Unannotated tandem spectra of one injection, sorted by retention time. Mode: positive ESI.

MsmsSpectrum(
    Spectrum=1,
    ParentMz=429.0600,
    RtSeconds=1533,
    masses=np.array([98.985,100.076,101.084,167.118,168.126,169.134,179.070,195.113,208.953,219.063,235.005,251.000,253.016,261.076,278.996,289.071,289.155,290.074,290.162,291.169,312.128,339.087,359.028,367.082,399.052,400.055,411.192,413.087]),
    heights=np.array([11,20,3,13,72,17,8,3,6,3,17,10,5,3,3,3,5,2,93,3,5,2,8,3,100,8,3,5])
)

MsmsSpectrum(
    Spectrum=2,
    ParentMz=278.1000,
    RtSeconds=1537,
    masses=np.array([57.071,125.060,129.018,133.050,149.023,157.050,158.053,203.092,233.081,234.084,261.076,262.079]),
    heights=np.array([4,3,3,4,39,100,10,4,97,4,62,3])
)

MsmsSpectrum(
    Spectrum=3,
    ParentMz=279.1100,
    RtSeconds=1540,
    masses=np.array([57.071,149.023,157.050,158.053,167.034,233.081,234.084,261.076,262.079]),
    heights=np.array([12,100,3,3,3,35,7,20,5])
)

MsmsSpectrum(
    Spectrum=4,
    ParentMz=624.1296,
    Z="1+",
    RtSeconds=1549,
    masses=np.array([179.070,206.003,221.998,224.013,235.005,239.095,242.024,251.000,252.008,266.995,268.003,270.019,281.982,294.990,386.044,388.060,398.044,399.053,400.059,401.033,402.039,413.032,416.055,417.061,428.057,429.063,446.066,447.070]),
    heights=np.array([7,2,2,3,3,2,4,8,73,10,4,14,3,5,3,2,9,22,4,7,2,5,11,2,6,12,100,6])
)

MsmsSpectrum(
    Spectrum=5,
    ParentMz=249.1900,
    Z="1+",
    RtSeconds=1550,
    masses=np.array([118.078,133.101,150.068,160.125,161.096,162.099,176.120]),
    heights=np.array([17,4,15,12,100,3,21])
)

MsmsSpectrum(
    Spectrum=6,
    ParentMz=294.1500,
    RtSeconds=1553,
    masses=np.array([101.060,115.076,139.039,141.055,149.023,157.050,179.070,193.050,203.091,205.069,205.086,213.076,219.065,219.085,231.066,241.038,247.060,247.080,247.097,250.013,253.038,259.060,271.049,277.070]),
    heights=np.array([7,2,3,2,3,100,4,3,27,4,2,2,6,3,3,4,2,4,4,3,9,4,15,2])
)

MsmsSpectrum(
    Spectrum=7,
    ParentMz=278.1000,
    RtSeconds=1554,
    masses=np.array([57.071,124.052,125.024,125.060,129.018,133.050,149.023,157.050,158.053,203.091,233.081,234.084,261.076,262.079]),
    heights=np.array([2,3,3,4,2,3,18,75,9,3,100,3,61,2])
)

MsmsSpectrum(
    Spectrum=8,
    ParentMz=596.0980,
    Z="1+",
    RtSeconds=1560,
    masses=np.array([91.058,179.070,251.000,268.003,283.058,355.069,356.034,356.070,357.040,357.067,372.029,374.045,388.024,392.055,399.075,400.024,401.032,402.035,417.112,418.034,419.038]),
    heights=np.array([4,45,5,2,8,3,24,3,3,3,9,25,13,38,5,40,100,5,4,91,5])
)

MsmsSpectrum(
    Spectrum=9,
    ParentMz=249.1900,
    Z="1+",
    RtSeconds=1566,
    masses=np.array([115.076,118.078,133.101,150.068,160.125,161.096,162.100,176.120]),
    heights=np.array([2,16,4,15,12,100,3,20])
)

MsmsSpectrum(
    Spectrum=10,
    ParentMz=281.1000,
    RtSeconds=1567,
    masses=np.array([57.071,58.074,103.039,149.023,150.027,151.028,151.075,162.068,165.091,167.034,168.037,175.075,179.070,191.070,193.086,203.070,207.065,211.097,221.081,235.060,235.097,236.092,237.008,263.091,264.096,281.102]),
    heights=np.array([13,6,2,83,81,7,4,4,2,2,3,4,19,2,25,3,9,5,13,9,6,4,3,100,3,23])
)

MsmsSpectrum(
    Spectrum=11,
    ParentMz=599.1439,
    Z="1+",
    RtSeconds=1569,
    masses=np.array([179.070,243.018,359.081,377.091,385.059,401.032,402.035,403.038,403.070,404.072,421.080]),
    heights=np.array([14,4,7,10,35,4,8,3,100,3,27])
)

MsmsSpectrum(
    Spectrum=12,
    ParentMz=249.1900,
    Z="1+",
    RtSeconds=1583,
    masses=np.array([115.076,118.078,133.101,150.068,160.125,161.096,162.100,176.120]),
    heights=np.array([3,17,4,13,11,100,3,20])
)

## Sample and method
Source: Aspergillus nidulans
Instrument: Q Exactive
Study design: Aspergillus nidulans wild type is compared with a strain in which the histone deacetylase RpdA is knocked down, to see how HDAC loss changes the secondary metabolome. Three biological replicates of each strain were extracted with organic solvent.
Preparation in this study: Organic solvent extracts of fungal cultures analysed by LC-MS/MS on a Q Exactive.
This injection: strain: FGSC A4; genotype: rpdA knockdown; extract: organic solvent extract
Project: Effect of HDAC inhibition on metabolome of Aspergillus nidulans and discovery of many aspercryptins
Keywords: HDAC inhibition, natural products, Secondary Metabolites, aspercryptin, fellutamide
